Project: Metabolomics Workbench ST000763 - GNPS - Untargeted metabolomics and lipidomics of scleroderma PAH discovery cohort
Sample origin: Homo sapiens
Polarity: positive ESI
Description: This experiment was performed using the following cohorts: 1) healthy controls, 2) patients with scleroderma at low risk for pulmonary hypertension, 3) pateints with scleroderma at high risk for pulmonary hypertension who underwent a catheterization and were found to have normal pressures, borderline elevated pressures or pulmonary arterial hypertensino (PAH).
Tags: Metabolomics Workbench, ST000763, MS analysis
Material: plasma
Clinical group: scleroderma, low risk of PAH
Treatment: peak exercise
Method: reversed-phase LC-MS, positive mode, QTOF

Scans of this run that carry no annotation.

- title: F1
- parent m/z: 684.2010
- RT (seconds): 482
Product m/z	Rel. Int.
147.065	8
207.035	30
221.083	75
281.048	41
295.110	8
341.018	163
355.068	61
400.982	14
429.091	162
684.200	999

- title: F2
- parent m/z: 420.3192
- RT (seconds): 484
Product m/z	Rel. Int.
118.923	22
149.021	37
162.948	100
222.021	31
264.270	100
288.203	18
309.050	25
310.958	17
312.999	53
325.042	66
337.189	18
343.057	36
367.333	14
367.345	14
402.160	34
403.143	34
411.313	236
420.317	999

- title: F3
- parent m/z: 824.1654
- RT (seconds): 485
Product m/z	Rel. Int.
184.073	41
618.613	30
640.600	715
641.601	119
764.591	999
765.596	281
824.163	263

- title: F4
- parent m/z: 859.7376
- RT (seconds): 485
Product m/z	Rel. Int.
184.073	149
801.683	999
859.726	330

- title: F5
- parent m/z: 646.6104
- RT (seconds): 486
Product m/z	Rel. Int.
252.267	22
262.253	190
264.268	230
280.264	31
282.281	27
598.594	20
610.578	48
610.601	58
628.601	999
646.607	674

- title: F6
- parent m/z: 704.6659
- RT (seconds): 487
Product m/z	Rel. Int.
59.063	84
100.110	18
184.073	286
185.074	39
262.249	6
462.255	9
605.601	22
646.628	10
702.340	47
704.665	999

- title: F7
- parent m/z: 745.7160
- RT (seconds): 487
Product m/z	Rel. Int.
184.071	46
262.253	84
264.269	77
604.544	52
610.590	94
628.600	999
646.612	282
745.720	252

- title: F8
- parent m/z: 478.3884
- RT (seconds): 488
Product m/z	Rel. Int.
88.077	168
88.113	943
418.809	23
478.385	999

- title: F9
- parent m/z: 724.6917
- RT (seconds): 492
Product m/z	Rel. Int.
59.063	68
88.113	18
282.280	32
283.277	45
361.275	46
364.262	34
541.482	21
583.510	43
591.596	45
608.406	31
664.451	52
665.498	35
666.635	23
666.670	16
679.631	20
707.496	24
707.517	60
724.688	999

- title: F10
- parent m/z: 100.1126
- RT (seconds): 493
Product m/z	Rel. Int.
53.042	43
55.058	999
83.088	709
100.114	615

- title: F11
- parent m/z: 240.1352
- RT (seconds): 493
Product m/z	Rel. Int.
84.080	53
85.041	326
89.060	30
102.093	23
127.087	631
138.059	27
149.020	36
154.094	26
155.042	51
156.071	37
180.979	28
181.097	25
195.125	57
198.085	92
198.128	106
223.117	63
223.205	27
240.133	999

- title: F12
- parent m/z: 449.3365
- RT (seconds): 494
Product m/z	Rel. Int.
59.063	540
100.111	11
206.046	16
263.239	12
308.170	19
350.338	213
366.176	35
410.328	138
419.311	23
419.343	205
420.322	30
428.829	137
449.340	999

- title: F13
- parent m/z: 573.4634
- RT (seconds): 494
Product m/z	Rel. Int.
59.063	259
88.112	30
573.468	999

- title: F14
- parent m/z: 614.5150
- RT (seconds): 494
Product m/z	Rel. Int.
100.114	214
252.979	24
295.040	9
297.007	9
313.275	47
327.283	18
327.306	9
341.258	9
341.308	70
427.324	14
429.231	14
563.340	32
579.360	20
579.534	106
579.559	10
597.439	45
597.530	29
614.518	999

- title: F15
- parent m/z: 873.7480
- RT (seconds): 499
Product m/z	Rel. Int.
184.073	135
815.700	999
873.751	210

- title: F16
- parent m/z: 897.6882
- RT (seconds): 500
Product m/z	Rel. Int.
654.613	33
778.603	117
810.608	44
837.680	999
839.674	20
845.667	41
897.687	720

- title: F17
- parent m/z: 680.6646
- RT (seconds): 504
Product m/z	Rel. Int.
59.063	148
264.269	11
381.300	85
383.318	26
463.377	9
491.411	9
495.265	12
547.472	12
551.330	13
581.606	28
603.533	27
604.604	41
607.393	23
622.616	10
662.647	13
663.457	71
678.496	8
680.667	999

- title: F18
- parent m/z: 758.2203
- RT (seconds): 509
Product m/z	Rel. Int.
147.066	13
184.072	37
207.031	12
221.083	30
266.999	6
281.051	141
295.104	7
326.964	11
341.018	60
355.071	42
369.126	6
400.982	6
415.036	41
429.087	83
503.106	119
563.074	7
741.184	6
758.221	999

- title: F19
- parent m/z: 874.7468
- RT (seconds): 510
Product m/z	Rel. Int.
100.113	57
184.072	29
575.499	18
669.620	22
691.601	69
787.609	41
787.667	11
815.593	428
815.723	13
816.677	20
816.707	50
852.690	15
871.951	14
874.740	999

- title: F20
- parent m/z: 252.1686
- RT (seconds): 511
Product m/z	Rel. Int.
57.074	71
101.060	201
109.039	145
125.032	64
126.065	240
149.023	62
150.024	154
151.084	218
153.099	62
168.074	87
168.112	339
169.096	193
179.106	218
210.129	136
210.160	301
217.148	85
235.168	999
252.171	758

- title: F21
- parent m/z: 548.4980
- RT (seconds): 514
Product m/z	Rel. Int.
107.048	137
149.059	329
163.110	42
163.118	24
167.070	150
205.117	43
219.171	50
305.144	30
419.349	926
475.413	986
531.471	130
531.499	39
548.504	999

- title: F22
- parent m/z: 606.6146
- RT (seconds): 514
Product m/z	Rel. Int.
266.286	111
284.292	18
340.355	37
588.604	125
606.613	999

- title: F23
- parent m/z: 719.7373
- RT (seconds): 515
Product m/z	Rel. Int.
88.114	243
100.116	31
184.071	129
266.288	25
268.300	25
338.287	28
600.609	38
614.639	76
618.612	308
620.598	64
620.625	64
620.653	51
632.640	412
632.667	26
684.606	54
701.552	41
702.612	54
719.737	999

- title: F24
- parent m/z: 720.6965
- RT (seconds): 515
Product m/z	Rel. Int.
59.063	67
88.114	18
100.115	13
184.074	46
579.534	364
605.555	42
621.590	8
621.610	11
621.637	32
633.641	51
644.640	36
662.637	8
685.683	9
703.688	9
720.695	999

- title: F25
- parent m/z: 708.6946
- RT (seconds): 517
Product m/z	Rel. Int.
59.063	67
88.112	26
368.344	26
386.352	19
495.272	26
551.321	20
579.543	30
593.533	51
607.394	62
621.641	52
645.641	68
650.643	20
663.446	112
663.663	94
673.540	45
673.592	20
691.612	25
708.698	999

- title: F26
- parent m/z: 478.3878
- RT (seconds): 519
Product m/z	Rel. Int.
88.077	114
88.113	999
427.828	38
478.385	995

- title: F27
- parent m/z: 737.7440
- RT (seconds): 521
Product m/z	Rel. Int.
59.063	448
88.114	84
179.002	42
298.308	32
432.282	57
579.535	169
602.623	58
619.617	113
620.628	719
632.637	73
637.638	54
638.642	999
650.643	156
684.571	44
702.578	299
720.597	38
737.744	620

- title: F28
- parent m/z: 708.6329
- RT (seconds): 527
Product m/z	Rel. Int.
59.063	579
88.113	39
263.237	40
409.330	215
411.347	999
437.364	99
463.378	204
465.395	93
491.410	809
493.429	59
519.441	654
521.456	122
547.470	254
609.638	149
632.631	181
650.647	43
663.450	37
690.673	81

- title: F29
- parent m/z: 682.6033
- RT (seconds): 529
Product m/z	Rel. Int.
282.281	27
318.299	21
367.336	66
381.295	36
381.312	29
383.317	203
385.343	280
409.331	130
411.341	28
549.484	47
577.514	81
646.643	76
664.655	324
665.447	33
665.470	30
665.583	33
672.629	86
682.602	999

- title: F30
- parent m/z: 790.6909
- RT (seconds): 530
Product m/z	Rel. Int.
83.089	9
100.112	128
140.068	7
141.140	8
184.072	100
185.077	20
186.074	15
605.550	54
605.584	6
632.625	31
672.626	37
673.634	12
730.567	8
730.587	7
754.614	7
773.450	12
773.602	8
790.685	999

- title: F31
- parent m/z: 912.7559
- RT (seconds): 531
Product m/z	Rel. Int.
595.466	41
597.486	41
599.505	48
601.520	39
614.487	15
615.497	43
672.637	16
792.576	12
852.596	72
854.709	26
859.720	13
877.724	551
894.773	32
895.725	36
912.747	999

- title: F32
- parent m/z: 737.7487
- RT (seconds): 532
Product m/z	Rel. Int.
88.114	389
264.269	134
282.280	18
602.626	19
614.621	61
632.633	739
638.643	109
650.644	286
702.583	18
737.748	999

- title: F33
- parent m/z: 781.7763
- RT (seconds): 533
Product m/z	Rel. Int.
132.138	780
184.076	81
475.335	75
476.332	96
598.482	230
598.528	121
664.647	56
682.644	56
682.672	176
722.477	224
722.497	58
722.529	47
746.624	302
746.649	78
763.641	73
764.673	89
779.083	81
781.775	999

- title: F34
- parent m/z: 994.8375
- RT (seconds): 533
Product m/z	Rel. Int.
100.114	18
184.075	6
282.279	11
308.297	20
310.312	55
587.542	24
589.553	13
726.549	12
838.651	6
877.727	6
906.738	12
907.734	127
911.502	5
934.640	6
994.836	999

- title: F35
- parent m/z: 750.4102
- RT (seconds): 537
Product m/z	Rel. Int.
88.113	35
432.349	26
633.617	22
709.379	999
750.410	165

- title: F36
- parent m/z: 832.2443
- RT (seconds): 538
Product m/z	Rel. Int.
88.114	10
184.072	79
185.075	13
221.086	43
267.004	10
281.051	58
341.021	22
355.069	196
415.040	24
429.086	49
503.107	30
577.130	25
649.511	32
772.615	17
773.486	23
773.504	41
783.583	12
832.240	999

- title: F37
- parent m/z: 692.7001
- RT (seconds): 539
Product m/z	Rel. Int.
59.064	111
100.113	23
184.071	22
233.191	43
235.055	23
291.117	17
347.178	139
348.180	133
403.248	71
404.242	65
459.292	41
460.307	91
577.514	57
593.609	49
674.679	38
686.657	74
690.267	23
692.703	999

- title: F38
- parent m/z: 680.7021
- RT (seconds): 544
Product m/z	Rel. Int.
59.064	61
88.113	16
100.109	17
282.276	15
292.301	20
367.335	20
367.350	20
369.349	37
495.265	172
551.331	133
582.545	22
607.386	165
622.647	23
645.643	18
662.663	238
663.457	712
663.563	42
680.695	999

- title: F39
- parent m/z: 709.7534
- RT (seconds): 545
Product m/z	Rel. Int.
59.064	57
88.114	329
100.111	33
264.269	141
268.303	47
282.272	32
371.372	27
411.342	53
604.630	91
604.646	86
622.651	355
633.630	35
646.651	564
647.649	27
664.633	77
664.654	129
674.609	41
709.751	999

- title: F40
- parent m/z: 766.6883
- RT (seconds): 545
Product m/z	Rel. Int.
74.098	13
100.112	121
102.126	10
184.074	22
299.316	8
371.362	10
577.500	9
581.540	10
625.545	10
648.660	17
649.668	79
666.684	16
667.677	112
679.558	36
679.683	12
707.491	19
748.702	29
766.693	999

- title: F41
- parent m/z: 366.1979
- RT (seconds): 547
Product m/z	Rel. Int.
84.082	50
88.076	41
88.113	371
100.113	32
196.102	22
201.046	104
223.109	41
223.130	42
265.164	32
279.094	999
282.182	65
283.169	20
324.187	57
325.194	29
366.203	314

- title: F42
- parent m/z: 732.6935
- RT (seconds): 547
Product m/z	Rel. Int.
88.113	109
184.073	56
367.341	7
463.399	5
547.314	10
547.339	6
645.587	19
645.621	9
696.605	11
697.594	5
715.616	8
730.360	5
732.694	999

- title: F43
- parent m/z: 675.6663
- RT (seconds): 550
Product m/z	Rel. Int.
281.284	32
360.351	409
638.588	43
640.627	999
641.689	75
642.090	93
642.288	104
642.478	82
642.667	212
642.884	37
658.639	81
675.665	96

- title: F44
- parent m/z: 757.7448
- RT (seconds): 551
Product m/z	Rel. Int.
55.057	26
83.087	82
100.113	819
337.241	35
338.245	28
697.589	100
755.317	20
757.741	999

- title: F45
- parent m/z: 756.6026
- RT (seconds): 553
Product m/z	Rel. Int.
100.113	84
184.073	22
337.241	199
397.297	19
416.311	13
696.586	354
756.607	999

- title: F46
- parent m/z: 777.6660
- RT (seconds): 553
Product m/z	Rel. Int.
59.064	39
264.269	117
292.300	48
642.654	95
660.666	999
678.672	285
717.558	29
777.666	610

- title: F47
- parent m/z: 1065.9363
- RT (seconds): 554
Product m/z	Rel. Int.
149.023	75
167.034	120
184.072	108
279.155	191
308.291	124
310.309	31
347.258	49
360.338	150
391.282	999
408.310	53
640.631	933
641.575	312
669.620	46
675.652	335
675.680	46
948.828	81
1048.875	399
1065.951	298

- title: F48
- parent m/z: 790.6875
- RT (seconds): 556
Product m/z	Rel. Int.
184.072	24
490.397	8
491.407	49
492.412	113
493.416	111
495.435	7
518.429	8
547.460	11
573.483	7
575.493	7
599.497	8
600.507	42
601.509	87
603.526	10
605.547	14
755.647	7
773.651	66
790.685	999

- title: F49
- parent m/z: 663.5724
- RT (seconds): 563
Product m/z	Rel. Int.
147.116	20
161.133	24
203.181	14
215.180	15
243.210	13
277.214	107
293.207	20
294.210	17
295.226	213
369.352	658
439.206	36
495.263	106
551.333	96
607.385	127
645.664	13
663.564	999

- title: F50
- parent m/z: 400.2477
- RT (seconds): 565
Product m/z	Rel. Int.
83.087	22
88.078	160
88.113	999
100.116	39
256.966	26
271.160	67
299.166	35
311.301	21
315.196	29
339.940	37
339.972	29
383.287	36
400.252	609

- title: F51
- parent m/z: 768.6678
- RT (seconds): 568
Product m/z	Rel. Int.
151.075	107
184.074	462
338.340	120
465.387	98
468.402	126
470.419	180
523.441	102
549.482	116
550.481	147
551.485	187
579.532	180
627.539	214
709.524	103
732.715	288
750.732	999
751.630	446
751.656	150
766.242	131

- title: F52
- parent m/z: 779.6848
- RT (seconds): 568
Product m/z	Rel. Int.
59.063	46
193.017	14
221.047	58
222.047	32
461.290	21
462.295	23
473.329	61
474.334	106
490.329	18
492.342	16
726.615	65
743.454	13
743.625	14
744.623	495
761.637	17
762.635	46
762.662	15
779.680	999

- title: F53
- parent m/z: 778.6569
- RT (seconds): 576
Product m/z	Rel. Int.
221.048	176
461.292	61
473.328	273
479.409	184
481.425	452
491.409	59
493.424	138
507.441	144
519.438	335
522.519	50
533.455	123
535.473	79
547.473	109
561.487	335
589.518	113
725.608	123
743.621	999
761.636	150

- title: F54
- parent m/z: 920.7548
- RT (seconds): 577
Product m/z	Rel. Int.
467.371	32
477.395	17
491.373	38
501.392	25
575.503	91
577.519	19
601.518	65
603.532	243
605.544	63
621.536	18
735.635	28
757.630	31
764.635	25
775.670	51
860.606	15
885.787	116
903.801	40
920.762	999

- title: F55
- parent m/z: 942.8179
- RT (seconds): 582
Product m/z	Rel. Int.
201.164	48
203.180	56
267.210	44
269.226	56
285.222	52
287.236	49
335.257	35
337.272	241
361.273	35
595.470	54
597.486	382
621.485	999
623.501	939
645.486	239
647.502	169
907.720	47
925.724	453

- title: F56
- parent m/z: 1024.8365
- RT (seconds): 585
Product m/z	Rel. Int.
100.112	330
184.072	999
185.075	89
742.631	146
768.621	152
797.665	177
873.698	193
874.676	254
923.692	71
939.666	74
964.690	109
989.837	143
1006.890	707

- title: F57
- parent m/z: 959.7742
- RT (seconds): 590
Product m/z	Rel. Int.
59.063	54
88.113	25
519.438	39
823.679	29
824.666	28
874.696	256
899.659	999
900.648	72
900.680	58
901.714	116

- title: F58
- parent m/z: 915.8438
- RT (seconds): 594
Product m/z	Rel. Int.
88.077	98
88.114	384
89.116	44
601.516	69
602.522	133
603.535	505
604.538	999
615.498	27
616.501	59
898.756	285

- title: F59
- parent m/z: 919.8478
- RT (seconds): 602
Product m/z	Rel. Int.
116.108	104
116.143	999
117.147	114
574.496	91
575.506	77
597.497	128
598.494	208
599.509	195
600.515	233
601.510	189
602.525	248
620.532	120
825.694	92
837.694	142
859.675	169
880.760	87
902.777	152
902.843	114

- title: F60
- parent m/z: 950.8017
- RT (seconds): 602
Product m/z	Rel. Int.
265.252	17
381.300	20
449.363	17
463.378	42
465.393	56
491.371	28
493.388	265
509.384	147
603.534	257
605.517	25
619.527	30
679.573	51
763.665	83
773.625	29
774.658	27
791.660	20
792.666	40
950.799	999
